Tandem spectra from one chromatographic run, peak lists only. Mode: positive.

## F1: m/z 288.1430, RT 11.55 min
m/z 259.1349 / 1000 | 273.1485 / 507 | 260.1454 / 267 | 255.1880 / 115 | 94.0743 / 103 | 123.1144 / 100 | 272.1501 / 97 | 145.0617 / 88 | 122.0698 / 85 | 189.0433 / 85 | 125.0938 / 79 | 273.1679 / 79 | 157.0726 / 73 | 205.1608 / 73 | 174.0276 / 70 | 259.0525 / 70 | 273.0475 / 70 | 109.1047 / 67 | 121.0690 / 61 | 245.2125 / 61 | 272.1338 / 61 | 119.0206 / 58 | 153.0898 / 58 | 246.1119 / 58 | 279.2010 / 58 | 108.0870 / 55 | 133.1005 / 55 | 176.1402 / 55.

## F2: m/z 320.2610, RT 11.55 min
m/z 112.0831 / 1000 | 163.0654 / 827 | 121.1057 / 654 | 91.0538 / 587 | 173.9946 / 480 | 205.1906 / 453 | 149.0306 / 413 | 179.1255 / 387 | 112.0525 / 373 | 223.1149 / 373 | 115.0543 / 360 | 184.0769 / 360 | 193.1058 / 360 | 228.1884 / 360 | 249.1642 / 347 | 292.1263 / 347 | 280.2134 / 346 | 137.1317 / 320 | 196.1451 / 320 | 280.2037 / 307 | 118.9660 / 293 | 155.0390 / 293 | 170.1600 / 293 | 135.1256 / 280 | 182.1527 / 280 | 191.1047 / 280 | 220.1769 / 280 | 279.1224 / 280.

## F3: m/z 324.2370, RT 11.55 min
m/z 284.2941 / 1000 | 306.2252 / 218 | 123.9541 / 166 | 324.2340 / 103 | 215.1483 / 83 | 237.1496 / 73 | 144.0766 / 72 | 283.2661 / 64 | 241.1901 / 63 | 149.1298 / 50 | 171.0154 / 43 | 147.1224 / 41 | 174.8693 / 35 | 294.1231 / 34 | 111.0788 / 33 | 149.0936 / 33 | 285.0971 / 33 | 309.1536 / 32 | 178.9620 / 31 | 183.1194 / 31 | 268.0085 / 31 | 213.0779 / 30 | 69.0753 / 29 | 223.1398 / 29 | 226.0783 / 29 | 266.1984 / 29 | 123.0816 / 28 | 221.0986 / 28.

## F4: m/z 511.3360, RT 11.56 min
m/z 471.3412 / 1000 | 471.3592 / 442 | 511.3342 / 306 | 229.1484 / 88 | 283.2670 / 88 | 210.1568 / 69 | 494.4284 / 69 | 336.1920 / 54 | 491.2525 / 54 | 168.1147 / 51 | 171.1015 / 46 | 394.3911 / 46 | 497.4483 / 46 | 384.4611 / 45 | 200.9653 / 43 | 395.2268 / 42 | 115.0780 / 39 | 184.9919 / 39 | 272.9968 / 39 | 412.9506 / 39 | 82.9477 / 37 | 97.0674 / 37 | 402.2703 / 37 | 423.2524 / 37 | 459.9704 / 37 | 475.2924 / 37 | 501.6962 / 36 | 307.1886 / 34.

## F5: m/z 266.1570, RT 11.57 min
m/z 209.1155 / 1000 | 98.9905 / 498 | 209.1269 / 486 | 98.9837 / 408 | 169.1089 / 195 | 236.9893 / 173 | 109.1042 / 156 | 168.0033 / 127 | 181.0915 / 117 | 208.0414 / 117 | 71.0826 / 106 | 194.1054 / 106 | 95.0915 / 92 | 150.1308 / 88 | 261.3223 / 88 | 83.0873 / 81 | 81.0711 / 78 | 95.0770 / 74 | 135.0724 / 74 | 143.0888 / 74 | 208.1003 / 74 | 95.0833 / 71 | 137.1333 / 71 | 194.0940 / 71 | 261.1682 / 71 | 138.0539 / 67 | 226.0629 / 67 | 80.9761 / 64.

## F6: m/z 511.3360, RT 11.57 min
m/z 471.3450 / 1000 | 472.3718 / 92 | 324.1651 / 81 | 441.4371 / 38 | 175.1283 / 35 | 256.2651 / 32 | 471.3029 / 32 | 494.4010 / 31 | 177.1176 / 29 | 152.0514 / 26 | 124.0525 / 24 | 261.0574 / 24 | 464.3643 / 24 | 139.1478 / 23 | 175.0963 / 23 | 146.1094 / 21 | 364.0413 / 21 | 117.0804 / 20 | 304.1750 / 20 | 321.2464 / 20 | 471.2200 / 20 | 479.8217 / 20.

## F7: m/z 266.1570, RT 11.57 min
m/z 98.9861 / 1000 | 209.1208 / 662 | 208.1202 / 373 | 67.0629 / 293 | 98.9769 / 292 | 95.0857 / 243 | 252.1278 / 232 | 210.1214 / 226 | 168.0063 / 204 | 224.0616 / 160 | 154.8733 / 133 | 173.0432 / 133 | 180.0781 / 133 | 195.1092 / 133 | 223.0456 / 133 | 81.0688 / 127 | 109.1028 / 121 | 195.9317 / 121 | 100.9518 / 116 | 212.7679 / 116 | 113.9434 / 110 | 165.0827 / 110 | 167.0909 / 110 | 251.1202 / 110 | 237.1532 / 105 | 127.9999 / 99 | 139.0622 / 99 | 167.0747 / 99.

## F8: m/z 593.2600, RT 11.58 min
m/z 533.2628 / 1000 | 512.2298 / 747 | 535.2742 / 593 | 158.9160 / 494 | 281.1942 / 450 | 108.0537 / 439 | 529.2707 / 363 | 179.1299 / 341 | 460.2263 / 341 | 575.4388 / 330 | 245.1559 / 308 | 543.4251 / 308 | 312.1796 / 297 | 551.3439 / 297 | 299.2658 / 286 | 448.2878 / 275 | 311.1009 / 264 | 439.2271 / 264 | 533.2399 / 264 | 562.3390 / 264 | 554.8834 / 253 | 557.3566 / 253 | 163.1479 / 231 | 119.0916 / 220 | 436.3746 / 220 | 448.2346 / 220 | 499.3362 / 220 | 511.2643 / 220.

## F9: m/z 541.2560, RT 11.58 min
m/z 442.7952 / 1000 | 283.2613 / 920 | 460.9968 / 686 | 133.0835 / 563 | 216.9314 / 453 | 117.0926 / 412 | 311.2977 / 412 | 501.3319 / 384 | 211.1158 / 371 | 194.0855 / 343 | 433.3685 / 343 | 440.2408 / 343 | 252.0891 / 316 | 441.8130 / 316 | 335.2540 / 302 | 495.2969 / 302 | 177.0528 / 288 | 233.1956 / 288 | 249.0576 / 288 | 461.0974 / 288 | 501.2428 / 288 | 523.3774 / 288 | 148.0781 / 275 | 327.2015 / 275 | 411.3963 / 275 | 441.2950 / 275 | 109.1025 / 261 | 227.0761 / 261.

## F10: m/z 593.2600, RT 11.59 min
m/z 561.9391 / 1000 | 324.1726 / 364 | 446.1891 / 357 | 295.1761 / 318 | 225.1835 / 295 | 511.2839 / 264 | 442.3914 / 217 | 553.3703 / 217 | 390.7330 / 209 | 335.2179 / 202 | 254.2610 / 194 | 267.0756 / 194 | 495.1918 / 194 | 494.3339 / 186 | 84.0763 / 178 | 298.0132 / 178 | 312.2037 / 178 | 303.2333 / 171 | 95.0836 / 163 | 166.1240 / 163 | 211.1396 / 163 | 347.2794 / 163 | 405.9048 / 163 | 443.2780 / 163 | 168.0953 / 155 | 435.3650 / 155 | 464.2537 / 155 | 484.9554 / 155.

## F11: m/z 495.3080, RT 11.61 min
m/z 413.2037 / 1000 | 133.0909 / 980 | 413.2746 / 952 | 413.2252 / 880 | 437.2685 / 842 | 281.2397 / 671 | 89.0635 / 656 | 455.2540 / 635 | 196.8766 / 610 | 455.3418 / 596 | 456.2706 / 549 | 455.2284 / 530 | 205.0214 / 513 | 196.1684 / 501 | 427.2124 / 476 | 455.3246 / 466 | 155.1443 / 415 | 203.1731 / 415 | 367.2760 / 415 | 116.1064 / 403 | 242.1554 / 391 | 359.1989 / 354 | 468.4192 / 354 | 195.0379 / 342 | 307.2193 / 330 | 278.7350 / 317 | 389.2721 / 317 | 434.4018 / 317.

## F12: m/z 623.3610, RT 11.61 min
m/z 318.1722 / 1000 | 496.7918 / 933 | 464.3289 / 907 | 463.2995 / 840 | 463.3157 / 826 | 437.1953 / 707 | 509.3273 / 600 | 478.3309 / 574 | 477.3328 / 547 | 477.3024 / 507 | 114.0939 / 480 | 367.1519 / 480 | 606.4468 / 480 | 366.2020 / 400 | 448.3041 / 387 | 499.1678 / 387 | 583.4350 / 387 | 326.9767 / 373 | 386.1906 / 373 | 522.8509 / 373 | 581.1017 / 373 | 557.3229 / 360 | 605.2688 / 360 | 511.3571 / 347 | 301.2131 / 333 | 367.1389 / 333 | 496.2787 / 333 | 528.3525 / 333.

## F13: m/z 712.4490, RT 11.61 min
m/z 712.4589 / 1000 | 677.1008 / 57 | 443.2696 / 47 | 592.4335 / 40 | 245.0543 / 36 | 276.0987 / 35 | 588.1799 / 33 | 701.1157 / 33 | 669.5023 / 32 | 265.2590 / 31 | 643.4526 / 31 | 533.4036 / 30 | 617.3584 / 30 | 436.2730 / 30 | 667.3425 / 30 | 629.8862 / 29 | 631.3504 / 28 | 236.1319 / 27 | 396.3822 / 27 | 625.4204 / 26 | 345.2001 / 25 | 609.4550 / 25 | 623.3849 / 25 | 696.4059 / 24 | 573.4952 / 23 | 660.3726 / 23 | 359.2285 / 22 | 369.2275 / 22.

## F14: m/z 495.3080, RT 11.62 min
m/z 459.4034 / 1000 | 427.3161 / 709 | 413.2042 / 684 | 413.2229 / 602 | 421.3134 / 534 | 209.0729 / 515 | 413.2766 / 495 | 81.0667 / 398 | 89.0561 / 388 | 395.3639 / 388 | 427.2357 / 379 | 175.0299 / 359 | 427.2043 / 359 | 349.2093 / 350 | 259.0939 / 340 | 223.0980 / 330 | 285.1805 / 330 | 304.8194 / 330 | 156.0966 / 320 | 285.3002 / 320 | 296.1481 / 320 | 455.2609 / 311 | 455.3078 / 301 | 415.0787 / 291 | 152.1149 / 282 | 177.1125 / 272 | 215.1095 / 272 | 309.2087 / 272.

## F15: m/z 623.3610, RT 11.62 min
m/z 477.3241 / 1000 | 523.4546 / 677 | 337.1334 / 631 | 265.0882 / 600 | 478.3154 / 569 | 443.1740 / 477 | 129.0576 / 462 | 194.0803 / 462 | 411.9538 / 462 | 337.9609 / 446 | 456.3223 / 446 | 111.0061 / 431 | 441.3308 / 431 | 443.3472 / 431 | 216.9294 / 415 | 155.1099 / 385 | 223.0429 / 385 | 283.0851 / 385 | 431.2636 / 385 | 605.8727 / 385 | 107.0833 / 369 | 125.0607 / 369 | 401.3154 / 369 | 439.1350 / 369 | 578.4048 / 369 | 477.1954 / 354 | 542.4518 / 354 | 545.4213 / 354.

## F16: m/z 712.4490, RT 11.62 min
m/z 415.0419 / 1000 | 544.3015 / 602 | 439.1372 / 577 | 543.2270 / 513 | 199.1487 / 461 | 570.5279 / 461 | 518.3950 / 436 | 686.9003 / 436 | 287.8476 / 410 | 495.1389 / 397 | 564.1783 / 385 | 428.2275 / 372 | 542.9741 / 372 | 552.3238 / 372 | 576.3010 / 372 | 705.4303 / 346 | 522.4631 / 321 | 554.3620 / 308 | 653.0032 / 308 | 694.4195 / 308 | 172.0878 / 282 | 571.4382 / 282 | 625.4234 / 282 | 669.4860 / 282 | 391.1846 / 269 | 594.4449 / 269 | 695.2661 / 269 | 140.8741 / 256.

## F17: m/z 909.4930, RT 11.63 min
m/z 909.4891 / 1000 | 845.4810 / 65 | 868.9484 / 20 | 846.4957 / 17 | 845.5265 / 15 | 564.8789 / 15 | 691.5262 / 12 | 233.1779 / 12 | 842.4882 / 11 | 900.5315 / 11 | 640.4189 / 11 | 825.2776 / 11 | 563.4274 / 10 | 879.9975 / 10 | 576.1508 / 10 | 832.8905 / 10 | 283.1687 / 10 | 564.2441 / 10 | 465.2621 / 9 | 826.9386 / 9 | 818.3334 / 9 | 564.7886 / 9 | 574.7597 / 8 | 632.0839 / 8 | 837.1462 / 8 | 428.1088 / 8 | 505.3326 / 8 | 750.2053 / 8.

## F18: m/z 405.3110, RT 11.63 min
m/z 365.1933 / 1000 | 365.2385 / 351 | 162.9915 / 269 | 215.1502 / 255 | 377.1940 / 216 | 374.0479 / 188 | 323.2419 / 164 | 360.3266 / 164 | 123.1217 / 159 | 364.0717 / 159 | 350.0970 / 149 | 100.1124 / 135 | 81.0706 / 125 | 173.1293 / 115 | 201.0640 / 115 | 345.2813 / 115 | 347.2458 / 115 | 365.1538 / 115 | 307.1988 / 106 | 391.1978 / 106 | 275.0900 / 101 | 93.0705 / 96 | 175.1300 / 96 | 230.2255 / 96 | 313.1732 / 96 | 317.1560 / 96 | 364.2319 / 96 | 387.1604 / 96.

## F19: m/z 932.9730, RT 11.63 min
m/z 859.3818 / 1000 | 576.3767 / 976 | 433.2438 / 805 | 745.9803 / 805 | 140.0746 / 683 | 848.9539 / 683 | 811.9249 / 585 | 115.0740 / 561 | 503.3882 / 537 | 873.0248 / 537 | 892.9868 / 537 | 217.1388 / 488 | 562.5201 / 488 | 604.4184 / 488 | 818.9354 / 488 | 891.5566 / 488 | 446.3199 / 463 | 887.4893 / 463 | 897.9245 / 463 | 913.0757 / 463 | 369.2305 / 439 | 417.2539 / 439 | 569.2553 / 439 | 871.4552 / 439 | 893.4686 / 439.

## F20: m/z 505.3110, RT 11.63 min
m/z 505.3070 / 1000 | 434.2856 / 536 | 400.9932 / 386 | 406.4561 / 351 | 462.3607 / 316 | 319.2173 / 282 | 333.2837 / 282 | 151.1609 / 275 | 85.1035 / 268 | 221.0592 / 268 | 281.0528 / 268 | 424.1347 / 268 | 465.2976 / 260 | 443.3897 / 248 | 448.3601 / 248 | 488.3570 / 234 | 465.2792 / 228 | 464.1814 / 206 | 118.0903 / 199 | 163.0982 / 199 | 203.1755 / 199 | 400.9813 / 186 | 464.2220 / 186 | 371.2815 / 179 | 487.3237 / 179 | 286.0866 / 172 | 196.1681 / 165 | 432.2676 / 165.

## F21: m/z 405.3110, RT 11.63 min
m/z 360.3445 / 1000 | 364.2741 / 734 | 365.1851 / 709 | 195.0996 / 517 | 345.3483 / 483 | 179.0675 / 414 | 337.2353 / 414 | 344.2275 / 379 | 365.1984 / 360 | 201.1749 / 333 | 367.2138 / 333 | 365.2632 / 322 | 211.0901 / 299 | 278.1717 / 288 | 385.7054 / 288 | 139.0370 / 276 | 238.1179 / 276 | 365.2867 / 276 | 365.3232 / 276 | 202.0727 / 264 | 211.1485 / 264 | 400.6536 / 264 | 213.1621 / 241 | 309.1971 / 241 | 315.2491 / 241 | 345.1716 / 241 | 152.0359 / 230 | 167.0697 / 230.

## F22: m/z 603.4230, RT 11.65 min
m/z 603.4263 / 1000 | 556.3449 / 184 | 313.2114 / 174 | 506.3516 / 163 | 521.3334 / 152 | 319.0072 / 135 | 346.2807 / 117 | 341.1377 / 113 | 462.6664 / 106 | 589.8358 / 106 | 87.0490 / 103 | 411.3024 / 103 | 509.2695 / 92 | 533.3807 / 92 | 585.4930 / 92 | 373.1448 / 89 | 268.1986 / 85 | 536.0939 / 85 | 598.8504 / 85 | 424.9907 / 81 | 484.3777 / 81 | 277.9138 / 74 | 369.3037 / 74 | 441.1279 / 74 | 503.3796 / 74 | 563.3139 / 74 | 584.8844 / 74 | 145.0690 / 71.

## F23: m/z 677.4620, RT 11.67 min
m/z 177.1257 / 1000 | 186.1230 / 633 | 619.2687 / 478 | 398.3889 / 433 | 643.4263 / 433 | 509.2024 / 422 | 516.3072 / 411 | 417.2630 / 356 | 527.3204 / 333 | 533.4091 / 333 | 637.2782 / 333 | 153.1657 / 322 | 561.1978 / 322 | 211.0960 / 300 | 547.2672 / 300 | 184.0779 / 289 | 226.9466 / 289 | 617.4603 / 278 | 660.3897 / 256 | 277.1964 / 244 | 478.3562 / 244 | 482.7517 / 244 | 578.3159 / 244 | 591.1678 / 244 | 348.2383 / 233 | 470.2408 / 233 | 477.0117 / 222 | 550.1469 / 222.

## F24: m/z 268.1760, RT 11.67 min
m/z 182.0955 / 1000 | 183.1112 / 849 | 196.1129 / 806 | 182.1068 / 549 | 183.0980 / 523 | 130.0626 / 483 | 168.0867 / 420 | 144.0791 / 314 | 240.1705 / 304 | 194.0941 / 285 | 181.0932 / 251 | 168.0986 / 241 | 252.1749 / 217 | 180.0790 / 212 | 211.1123 / 193 | 81.0740 / 179 | 169.0941 / 174 | 121.0685 / 169 | 195.1074 / 154 | 214.1552 / 154 | 120.0848 / 150 | 226.1175 / 150 | 155.0732 / 145 | 135.1091 / 140 | 210.0969 / 135 | 194.1040 / 130 | 98.9933 / 126 | 143.0678 / 126.

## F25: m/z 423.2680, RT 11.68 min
m/z 145.1023 / 1000 | 383.2310 / 336 | 271.2267 / 274 | 383.2466 / 245 | 146.1080 / 188 | 405.3163 / 172 | 383.3174 / 154 | 355.2577 / 120 | 103.0569 / 117 | 117.0662 / 114 | 157.1057 / 111 | 131.0516 / 108 | 251.1397 / 99 | 391.2676 / 99 | 139.0113 / 89 | 173.1092 / 89 | 177.1309 / 83 | 103.9892 / 80 | 137.0332 / 77 | 155.0930 / 74 | 184.9867 / 74 | 115.0602 / 71 | 125.0183 / 71 | 342.2407 / 71 | 391.2521 / 71 | 214.0900 / 68 | 110.0306 / 65 | 383.2001 / 65.

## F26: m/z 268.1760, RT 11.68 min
m/z 182.0985 / 1000 | 130.0657 / 396 | 196.1152 / 366 | 183.1065 / 278 | 118.0637 / 262 | 169.0973 / 220 | 168.0797 / 156 | 197.1289 / 155 | 130.0716 / 154 | 180.0809 / 140 | 130.0573 / 132 | 268.1763 / 107 | 253.1833 / 92 | 117.0511 / 89 | 227.1696 / 85 | 184.1047 / 82 | 173.0937 / 79 | 181.0911 / 79 | 224.1403 / 79 | 243.0641 / 79 | 140.9975 / 75 | 55.0541 / 72 | 237.1517 / 72 | 113.9377 / 69 | 158.0960 / 69 | 180.0857 / 69 | 210.1240 / 69 | 213.0286 / 69.

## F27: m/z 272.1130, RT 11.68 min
m/z 257.1262 / 1000 | 232.0834 / 650 | 230.1438 / 392 | 107.0956 / 375 | 133.1043 / 358 | 143.0885 / 350 | 226.0961 / 300 | 204.1725 / 233 | 152.0597 / 208 | 188.0534 / 183 | 199.1268 / 183 | 161.1254 / 175 | 110.0968 / 167 | 213.1108 / 167 | 215.0806 / 167 | 244.0773 / 167 | 258.1273 / 167 | 175.1225 / 158 | 231.1236 / 158 | 145.1101 / 150 | 250.8313 / 150 | 256.1125 / 150.

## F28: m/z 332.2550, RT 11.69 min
m/z 203.0862 / 1000 | 175.0555 / 844 | 107.0858 / 784 | 109.1060 / 769 | 316.2256 / 755 | 305.2422 / 741 | 292.2584 / 670 | 303.1986 / 656 | 194.1023 / 627 | 286.1765 / 599 | 67.0529 / 527 | 206.1976 / 485 | 203.0928 / 421 | 190.0781 / 413 | 166.1194 / 399 | 171.1234 / 356 | 175.0364 / 356 | 175.0667 / 356 | 175.1453 / 356 | 205.0978 / 356 | 70.0642 / 342 | 163.0714 / 342 | 210.1849 / 342 | 277.1136 / 328 | 97.0673 / 314 | 222.1925 / 314 | 137.1315 / 299 | 207.1334 / 299.

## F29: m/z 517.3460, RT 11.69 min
m/z 517.3430 / 1000 | 434.0116 / 428 | 112.1161 / 313 | 204.0293 / 313 | 415.3569 / 306 | 306.9062 / 290 | 483.3754 / 244 | 123.0868 / 222 | 407.6740 / 206 | 371.1879 / 191 | 374.1812 / 191 | 447.0273 / 191 | 459.7988 / 191 | 406.2331 / 183 | 98.0604 / 176 | 240.1178 / 176 | 273.1073 / 176 | 499.3712 / 168 | 69.0345 / 160 | 334.1750 / 160 | 476.2855 / 160 | 477.2950 / 160 | 323.1873 / 153 | 343.2317 / 153 | 321.1271 / 145 | 357.8657 / 145 | 414.3822 / 145 | 436.1771 / 145.

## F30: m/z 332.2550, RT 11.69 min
m/z 217.1116 / 1000 | 189.0809 / 874 | 223.1532 / 709 | 236.1548 / 622 | 175.0583 / 563 | 218.1721 / 524 | 316.2253 / 483 | 296.3343 / 417 | 97.0976 / 340 | 246.2327 / 301 | 223.1219 / 291 | 142.9631 / 272 | 91.0571 / 253 | 161.0431 / 243 | 187.1324 / 243 | 203.0921 / 243 | 217.0755 / 243 | 221.0947 / 243 | 233.0671 / 233 | 305.0964 / 233 | 112.0738 / 223 | 147.1031 / 214 | 165.0908 / 214 | 289.2630 / 214 | 96.0911 / 204 | 138.0627 / 204 | 181.0572 / 204 | 330.2793 / 204.

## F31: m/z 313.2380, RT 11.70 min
m/z 209.1148 / 1000 | 93.0704 / 718 | 213.1186 / 654 | 122.8478 / 539 | 123.0473 / 513 | 299.1769 / 500 | 238.1313 / 423 | 287.1767 / 410 | 199.1455 / 397 | 69.0691 / 346 | 133.0852 / 346 | 171.1227 / 346 | 137.1328 / 321 | 232.8698 / 308 | 243.1954 / 308 | 270.1797 / 308 | 198.1364 / 295 | 311.2680 / 295 | 121.0408 / 282 | 242.0469 / 282 | 272.1566 / 282 | 149.0953 / 269 | 157.1049 / 256 | 242.1878 / 256 | 257.1303 / 256 | 136.0420 / 244 | 198.8811 / 244 | 295.2259 / 244.

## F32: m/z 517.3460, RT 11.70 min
m/z 499.3754 / 1000 | 302.8325 / 609 | 403.1243 / 532 | 337.1201 / 469 | 350.2702 / 469 | 458.3669 / 453 | 151.1559 / 422 | 98.0363 / 406 | 301.2097 / 406 | 387.3054 / 406 | 151.1447 / 375 | 284.9171 / 375 | 228.0700 / 359 | 280.2618 / 359 | 233.1244 / 344 | 431.1928 / 344 | 135.1121 / 328 | 83.0844 / 313 | 471.6876 / 313 | 473.3704 / 313 | 478.3424 / 313 | 345.0587 / 297 | 430.3727 / 297 | 245.9922 / 281 | 279.1076 / 281 | 284.0124 / 281 | 379.1933 / 281 | 395.1211 / 281.

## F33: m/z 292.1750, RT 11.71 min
m/z 235.1355 / 1000 | 221.1186 / 851 | 236.1407 / 744 | 207.1023 / 660 | 221.1318 / 648 | 250.1602 / 532 | 149.0172 / 489 | 236.1507 / 468 | 107.0527 / 457 | 277.1812 / 457 | 194.1031 / 436 | 263.1728 / 436 | 194.0869 / 426 | 233.0361 / 415 | 208.1051 / 394 | 224.1084 / 383 | 91.0590 / 351 | 205.1912 / 330 | 220.1136 / 330 | 165.0213 / 287 | 155.0028 / 277 | 185.0565 / 266 | 186.9764 / 266 | 209.0975 / 266 | 234.1255 / 266 | 155.0847 / 255 | 208.1210 / 255 | 225.1486 / 255.

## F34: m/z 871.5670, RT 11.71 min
m/z 825.5659 / 1000 | 826.5705 / 688 | 740.4636 / 355 | 871.5720 / 331 | 612.4269 / 238 | 399.2827 / 229 | 826.5455 / 215 | 613.4256 / 170 | 640.4227 / 169 | 853.5673 / 147 | 853.5446 / 130 | 641.4225 / 103 | 314.1912 / 96 | 857.4846 / 96 | 862.4238 / 92 | 687.6404 / 76 | 724.9400 / 73 | 336.1704 / 71 | 142.0242 / 64 | 771.5296 / 64 | 595.4213 / 62 | 498.6509 / 57 | 547.7394 / 57 | 741.5132 / 57 | 808.5416 / 57 | 213.1138 / 55 | 427.2818 / 55 | 807.5853 / 55.

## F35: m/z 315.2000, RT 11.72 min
m/z 117.0673 / 1000 | 133.0986 / 821 | 131.0846 / 816 | 159.1256 / 623 | 173.1371 / 590 | 129.0709 / 569 | 159.1131 / 558 | 185.1385 / 443 | 147.1143 / 413 | 173.1259 / 338 | 129.0809 / 301 | 99.0823 / 295 | 145.1017 / 295 | 187.1584 / 295 | 133.1106 / 254 | 143.0851 / 231 | 193.1315 / 231 | 171.1232 / 215 | 95.0807 / 209 | 201.1327 / 199 | 227.9624 / 188 | 105.0726 / 177 | 265.1948 / 177 | 131.0955 / 166 | 273.1354 / 156 | 297.1624 / 156 | 137.0991 / 150 | 187.1468 / 145.

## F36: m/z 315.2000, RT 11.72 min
m/z 173.1320 / 1000 | 133.1025 / 827 | 159.1174 / 806 | 117.0720 / 530 | 109.1008 / 444 | 131.0857 / 310 | 185.1351 / 150 | 160.1243 / 141 | 143.0828 / 102 | 185.1281 / 96 | 213.1624 / 87 | 174.1386 / 76 | 187.1536 / 72 | 95.0873 / 69 | 134.1042 / 69 | 253.2081 / 67 | 255.2081 / 64 | 253.1998 / 59 | 256.2016 / 52 | 105.0678 / 51 | 121.0644 / 51 | 245.1892 / 49 | 107.0787 / 46 | 132.0971 / 46 | 211.1133 / 46 | 214.1675 / 46 | 224.7903 / 46 | 141.0509 / 43.

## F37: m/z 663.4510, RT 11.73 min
m/z 663.4457 / 1000 | 390.2077 / 372 | 582.9825 / 225 | 323.1967 / 216 | 317.0051 / 170 | 452.3533 / 129 | 497.4413 / 129 | 535.2853 / 129 | 548.3231 / 129 | 281.2584 / 124 | 455.2380 / 110 | 623.3135 / 110 | 443.3097 / 101 | 218.1959 / 96 | 390.2761 / 96 | 183.0513 / 92 | 205.0407 / 92 | 461.2766 / 92 | 476.3166 / 92 | 524.4534 / 92 | 601.3579 / 92 | 605.3483 / 92 | 184.0797 / 87 | 309.2321 / 87 | 532.2753 / 87 | 603.4633 / 87 | 138.0507 / 83 | 252.9158 / 83.

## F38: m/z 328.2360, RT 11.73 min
m/z 204.1385 / 1000 | 204.1500 / 313 | 202.1231 / 293 | 286.2163 / 280 | 175.1494 / 274 | 99.0394 / 223 | 139.0069 / 210 | 175.0964 / 192 | 117.0693 / 191 | 328.2317 / 178 | 81.0703 / 172 | 135.0843 / 166 | 132.0911 / 159 | 177.0948 / 159 | 230.1529 / 159 | 85.0316 / 153 | 152.0550 / 153 | 244.1202 / 153 | 217.1062 / 147 | 83.0915 / 140 | 112.1177 / 140 | 203.1343 / 140 | 204.8618 / 140 | 221.2220 / 140 | 138.1268 / 134 | 147.0654 / 134 | 162.0851 / 134 | 190.0267 / 134.

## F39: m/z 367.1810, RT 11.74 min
m/z 327.2726 / 1000 | 306.0904 / 522 | 202.1877 / 422 | 145.0780 / 411 | 151.0452 / 411 | 283.0714 / 378 | 165.0514 / 344 | 327.2009 / 333 | 226.8849 / 322 | 237.1126 / 322 | 307.1707 / 311 | 350.2161 / 307 | 349.1781 / 289 | 85.1065 / 278 | 285.1074 / 278 | 335.1859 / 278 | 106.0353 / 267 | 207.2070 / 267 | 267.1180 / 267 | 322.2592 / 267 | 139.0600 / 256 | 221.0481 / 256 | 238.1593 / 256 | 65.0403 / 244 | 237.0698 / 244 | 278.1957 / 233 | 300.0438 / 233 | 307.1500 / 233.

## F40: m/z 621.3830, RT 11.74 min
m/z 561.1063 / 1000 | 337.1767 / 746 | 268.1945 / 678 | 518.2777 / 627 | 515.4536 / 593 | 463.3019 / 559 | 593.3148 / 542 | 201.0697 / 475 | 350.1743 / 441 | 479.1341 / 441 | 309.2787 / 424 | 581.3066 / 407 | 322.3492 / 373 | 420.1047 / 373 | 590.2588 / 356 | 343.0862 / 339 | 444.0896 / 339 | 461.7005 / 339 | 576.3228 / 339 | 605.3705 / 339 | 610.1622 / 339 | 165.1217 / 322 | 101.0662 / 305 | 467.2097 / 305 | 539.2875 / 305.

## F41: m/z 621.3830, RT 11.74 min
m/z 621.3829 / 1000 | 326.2007 / 427 | 517.3531 / 421 | 467.1768 / 367 | 557.3439 / 274 | 195.0926 / 241 | 355.9171 / 219 | 435.2441 / 175 | 477.3532 / 164 | 362.7649 / 153 | 277.2075 / 148 | 386.2242 / 142 | 451.3040 / 142 | 541.7881 / 142 | 480.3142 / 137 | 540.1048 / 137 | 222.0388 / 126 | 388.2714 / 126 | 493.3406 / 126 | 593.4142 / 120 | 607.0381 / 120 | 519.3006 / 115 | 582.8987 / 115 | 209.0985 / 109 | 403.3965 / 109 | 410.9346 / 109 | 448.1483 / 109 | 106.0743 / 104.

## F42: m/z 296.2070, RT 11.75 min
m/z 252.1783 / 1000 | 225.1553 / 440 | 198.1299 / 438 | 171.1013 / 341 | 281.1288 / 335 | 172.1094 / 324 | 239.0931 / 319 | 100.0753 / 270 | 184.1154 / 265 | 253.1607 / 265 | 225.1355 / 242 | 200.0612 / 232 | 158.0968 / 211 | 212.1253 / 211 | 291.9472 / 195 | 213.0751 / 178 | 213.1795 / 173 | 207.2623 / 167 | 224.1504 / 167 | 269.0650 / 162 | 95.0897 / 151 | 153.1499 / 151 | 225.1162 / 151 | 267.1699 / 141 | 238.1801 / 135 | 190.1762 / 130 | 254.1968 / 130 | 222.1456 / 124.

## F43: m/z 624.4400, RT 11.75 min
m/z 518.6721 / 1000 | 554.8659 / 648 | 444.8385 / 630 | 509.3589 / 574 | 275.2071 / 519 | 267.1413 / 481 | 535.4693 / 481 | 265.1464 / 463 | 355.0674 / 463 | 407.2693 / 463 | 563.3384 / 463 | 137.0712 / 445 | 273.1388 / 426 | 277.2003 / 426 | 310.0446 / 426 | 441.8059 / 426 | 505.5533 / 408 | 589.4619 / 408 | 189.0202 / 389 | 515.3945 / 389 | 567.3190 / 389 | 135.1157 / 370 | 254.2539 / 370 | 441.2744 / 370 | 479.9908 / 370 | 543.4966 / 370 | 608.3562 / 370 | 215.0671 / 352.

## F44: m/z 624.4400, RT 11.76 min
m/z 564.4135 / 1000 | 612.6957 / 429 | 565.3978 / 378 | 234.1508 / 347 | 164.1285 / 296 | 607.5264 / 296 | 133.0931 / 286 | 205.1476 / 255 | 589.3260 / 255 | 255.2176 / 245 | 365.1185 / 245 | 541.1056 / 235 | 163.1512 / 224 | 590.0952 / 224 | 610.6716 / 224 | 364.2751 / 214 | 583.3697 / 214 | 620.5486 / 214 | 256.1207 / 204 | 349.2743 / 204 | 416.3483 / 204 | 418.2555 / 204 | 422.2975 / 204 | 427.4383 / 204 | 583.9474 / 204 | 618.3118 / 204 | 364.8897 / 194 | 545.3259 / 194.

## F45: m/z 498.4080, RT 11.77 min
m/z 416.3490 / 1000 | 458.2751 / 720 | 488.8184 / 634 | 457.2852 / 510 | 227.1393 / 423 | 351.2450 / 365 | 417.9428 / 337 | 439.3220 / 317 | 488.1330 / 288 | 461.3617 / 269 | 441.3515 / 259 | 123.1145 / 250 | 167.0576 / 240 | 409.2718 / 240 | 121.0972 / 231 | 285.1804 / 231 | 399.0725 / 231 | 383.2816 / 221 | 483.3605 / 221 | 299.1873 / 211 | 418.1575 / 211 | 439.3517 / 211 | 470.2922 / 211 | 366.3334 / 202 | 411.7001 / 202 | 413.1891 / 202 | 366.2374 / 192 | 426.3327 / 192.

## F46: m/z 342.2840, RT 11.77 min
m/z 342.2805 / 1000 | 301.0794 / 541 | 217.1879 / 215 | 300.2308 / 208 | 260.1965 / 163 | 298.2542 / 132 | 241.1171 / 121 | 119.0963 / 111 | 109.1000 / 104 | 153.0845 / 104 | 296.1546 / 104 | 83.0939 / 97 | 85.0991 / 97 | 163.1509 / 97 | 298.1753 / 97 | 131.0154 / 94 | 187.1496 / 94 | 215.0889 / 90 | 116.0535 / 83 | 230.1986 / 83 | 284.2923 / 83 | 124.1043 / 80 | 191.0651 / 80 | 297.1599 / 80 | 131.0707 / 76 | 166.0665 / 76 | 242.1161 / 76 | 314.2024 / 73.

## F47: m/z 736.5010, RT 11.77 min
m/z 556.4666 / 1000 | 557.4542 / 724 | 736.4927 / 639 | 556.4404 / 557 | 596.4669 / 509 | 463.2121 / 365 | 667.8740 / 217 | 164.0161 / 197 | 574.4799 / 192 | 696.9698 / 177 | 509.9560 / 167 | 466.2595 / 143 | 443.2194 / 138 | 664.3278 / 138 | 596.4954 / 133 | 641.2282 / 133 | 265.0197 / 123 | 592.8755 / 118 | 690.0350 / 118 | 366.2812 / 113 | 519.3323 / 108 | 392.3308 / 103 | 595.4747 / 103 | 101.0929 / 99 | 104.0718 / 99 | 315.2497 / 99 | 190.1075 / 94 | 538.4438 / 94.

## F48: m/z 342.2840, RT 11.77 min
m/z 342.2846 / 1000 | 301.0732 / 592 | 325.2629 / 244 | 209.1474 / 191 | 219.2198 / 160 | 270.2301 / 156 | 302.0920 / 139 | 324.2658 / 130 | 81.0709 / 118 | 162.0931 / 118 | 175.0474 / 115 | 241.1070 / 111 | 107.0907 / 107 | 231.1219 / 107 | 235.1552 / 107 | 328.1895 / 107 | 304.8761 / 103 | 79.0519 / 99 | 105.0363 / 95 | 286.2070 / 95 | 323.1276 / 92 | 175.0791 / 88 | 256.2271 / 88 | 161.9669 / 84 | 253.1468 / 84 | 230.1418 / 82 | 170.0933 / 80 | 221.1180 / 80.

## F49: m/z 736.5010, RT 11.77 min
m/z 595.4835 / 1000 | 556.4530 / 787 | 574.4743 / 655 | 556.4700 / 540 | 431.7816 / 408 | 596.4653 / 391 | 736.5107 / 391 | 571.3477 / 340 | 557.4805 / 315 | 129.1036 / 306 | 183.1325 / 289 | 426.3945 / 264 | 446.8533 / 264 | 580.4545 / 247 | 466.3119 / 238 | 184.0743 / 221 | 651.2900 / 221 | 217.1116 / 213 | 672.4443 / 213 | 286.1572 / 204 | 575.4807 / 204 | 377.1856 / 196 | 654.9363 / 196 | 189.1620 / 187 | 339.2097 / 187 | 531.3373 / 187 | 487.3886 / 179 | 660.2844 / 179.

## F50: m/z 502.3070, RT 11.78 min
m/z 502.3073 / 1000 | 277.1778 / 825 | 239.1284 / 782 | 471.3199 / 637 | 295.1764 / 601 | 485.1035 / 550 | 219.1374 / 536 | 135.0804 / 521 | 334.1746 / 492 | 69.0705 / 434 | 409.1220 / 434 | 463.2786 / 405 | 119.0842 / 347 | 461.3457 / 347 | 484.4433 / 318 | 79.0583 / 290 | 83.0858 / 290 | 120.0865 / 290 | 175.1076 / 290 | 355.2387 / 290 | 379.1588 / 290 | 447.2617 / 290 | 461.2994 / 290 | 295.1671 / 284 | 135.0669 / 261 | 146.0993 / 261 | 203.1413 / 261 | 251.1165 / 261.

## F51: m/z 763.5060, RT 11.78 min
m/z 310.1188 / 1000 | 185.1251 / 825 | 174.0369 / 746 | 524.3081 / 524 | 361.1291 / 508 | 441.2614 / 397 | 589.4791 / 397 | 742.4338 / 397 | 642.9305 / 381 | 734.5381 / 381 | 400.0426 / 365 | 484.3295 / 365 | 612.3817 / 349 | 693.9932 / 349 | 244.1248 / 333 | 89.0542 / 317 | 291.2222 / 317 | 377.4398 / 317 | 391.1823 / 317 | 587.2546 / 317 | 700.3737 / 302 | 263.0634 / 286 | 450.6541 / 286 | 518.1185 / 286 | 603.3557 / 286 | 648.4162 / 286 | 680.9206 / 286.

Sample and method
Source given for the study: cover crops
Preparation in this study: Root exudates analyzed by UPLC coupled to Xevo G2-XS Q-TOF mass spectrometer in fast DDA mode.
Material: root exudate
Dataset: CoverCrop RootExudates LCMS/MS DDA
Accession: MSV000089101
